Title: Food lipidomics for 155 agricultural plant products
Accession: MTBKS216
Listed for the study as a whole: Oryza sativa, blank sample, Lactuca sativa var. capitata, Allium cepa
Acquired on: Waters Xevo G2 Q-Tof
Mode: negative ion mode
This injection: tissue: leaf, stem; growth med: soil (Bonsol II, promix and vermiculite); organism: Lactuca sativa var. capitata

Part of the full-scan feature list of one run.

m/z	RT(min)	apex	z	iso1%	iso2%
694.4629	5.38	4.8e2	-	-	-
765.6153	5.38	4.7e2	-	-	-
1037.5772	5.38	3.3e2	-	-	-
740.6206	5.38	3.2e2	-	-	-
784.5952	5.38	3.0e2	-	-	-
187.9442	5.38	2.7e2	-	-	-
896.6393	5.38	2.6e2	-	-	-
810.6296	5.38	2.5e2	-	-	-
890.6716	5.39	6.3e2	-	-	-
744.6111	5.39	6.2e2	-	-	-
802.5612	5.39	5.9e2	-	-	-
990.5241	5.39	3.7e2	-	-	-
197.8091	5.39	3.5e2	-	-	-
137.0066	5.39	3.1e2	-	-	-
799.5908	5.39	2.6e2	-	-	-
1014.5480	5.39	6.6e2	1	79	56
709.4822	5.39	4.2e2	-	-	-
753.5803	5.39	3.9e2	-	-	-
863.6503	5.39	3.8e2	-	-	-
741.6101	5.39	3.8e2	-	-	-
809.6052	5.39	2.6e2	-	-	-
486.4756	5.40	5.4e2	-	-	-
924.6538	5.40	5.3e2	-	-	-
495.4779	5.40	5.1e2	-	-	-
769.5886	5.40	3.7e2	-	-	-
858.6314	5.40	3.6e2	-	-	-
750.6265	5.40	3.4e2	-	-	-
912.6778	5.40	3.1e2	-	-	-
883.6240	5.40	2.8e2	-	-	-
715.5921	5.40	2.8e2	-	-	-
776.6061	5.40	2.1e2	-	-	-
941.6852	5.40	1.9e2	-	-	-
722.6320	5.40	1.9e2	-	-	-
870.6097	5.40	6.9e2	-	-	-
708.5145	5.40	5.5e2	-	-	-
320.7175	5.40	3.4e2	-	-	-
763.6039	5.40	3.0e2	-	-	-
869.6038	5.41	5.6e2	-	-	-
742.6062	5.41	3.3e2	-	-	-
736.5577	5.41	1.6e2	-	-	-
